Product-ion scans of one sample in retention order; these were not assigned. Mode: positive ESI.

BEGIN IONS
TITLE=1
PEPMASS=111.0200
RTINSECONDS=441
87.004 100
88.019 52
92.013 49
97.011 35
97.026 16
98.012 45
99.010 58
102.028 25
END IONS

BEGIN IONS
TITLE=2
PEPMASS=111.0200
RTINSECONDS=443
87.005 69
91.017 100
97.011 82
97.026 93
END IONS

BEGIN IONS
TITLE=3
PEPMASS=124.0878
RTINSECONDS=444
87.946 69
90.018 100
95.047 78
100.038 78
124.089 72
END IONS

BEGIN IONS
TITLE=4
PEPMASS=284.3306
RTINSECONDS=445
83.106 23
111.086 33
149.131 28
168.037 26
180.898 19
193.053 23
213.892 19
220.909 34
228.835 7
231.060 14
244.880 18
284.331 100
END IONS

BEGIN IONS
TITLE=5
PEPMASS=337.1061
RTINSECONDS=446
139.109 32
211.087 15
214.221 33
224.103 36
238.879 32
291.112 25
295.169 14
296.055 19
308.902 25
311.896 19
319.276 35
337.102 100
END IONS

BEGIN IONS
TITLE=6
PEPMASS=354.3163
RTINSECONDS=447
80.952 44
96.017 61
99.062 49
107.054 42
121.067 47
147.080 49
149.100 39
167.123 45
169.977 50
265.214 40
331.295 61
331.349 48
332.299 100
349.310 39
END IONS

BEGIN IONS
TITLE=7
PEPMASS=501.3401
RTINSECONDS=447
168.039 24
213.163 27
222.917 16
223.888 16
269.146 24
275.012 20
297.935 17
300.890 26
304.890 18
307.868 19
320.910 17
372.903 17
455.392 21
501.338 100
END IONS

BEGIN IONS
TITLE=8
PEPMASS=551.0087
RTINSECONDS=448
107.963 36
126.973 51
135.976 36
141.079 48
171.138 78
353.167 37
389.271 46
411.937 51
463.869 40
525.890 42
526.992 100
536.978 52
537.009 42
541.504 50
END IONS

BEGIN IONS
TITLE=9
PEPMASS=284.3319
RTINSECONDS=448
148.935 29
163.145 28
178.057 30
225.178 28
231.904 31
247.238 18
248.897 22
259.899 21
265.311 7
284.328 100
END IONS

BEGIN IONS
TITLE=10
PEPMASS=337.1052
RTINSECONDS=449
82.944 34
83.091 58
195.072 56
224.131 100
225.130 38
239.171 25
303.298 27
305.796 49
315.880 8
337.105 92
END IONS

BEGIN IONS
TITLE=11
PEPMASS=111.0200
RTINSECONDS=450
91.007 92
96.007 89
97.032 88
100.010 77
106.018 100
END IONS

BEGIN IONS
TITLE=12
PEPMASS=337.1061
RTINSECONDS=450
125.038 8
162.988 22
170.149 26
192.943 21
195.091 28
224.135 23
240.153 25
253.105 28
259.886 31
259.963 11
280.163 18
321.159 19
335.178 22
337.102 100
END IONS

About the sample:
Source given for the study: Homo sapiens
Acquired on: maXis
Study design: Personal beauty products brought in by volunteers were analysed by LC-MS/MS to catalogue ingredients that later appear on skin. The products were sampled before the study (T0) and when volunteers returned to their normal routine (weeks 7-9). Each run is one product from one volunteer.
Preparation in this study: Products extracted in 50:50 ethanol/water, dried, resuspended with internal standards (fluconazole, amitriptyline); UPLC C18 column, maXis Q-TOF, positive ESI, data-dependent MS/MS, m/z 80-2000.
Method: UPLC-Q-TOF maXis positive mode
Material: personal beauty product
Data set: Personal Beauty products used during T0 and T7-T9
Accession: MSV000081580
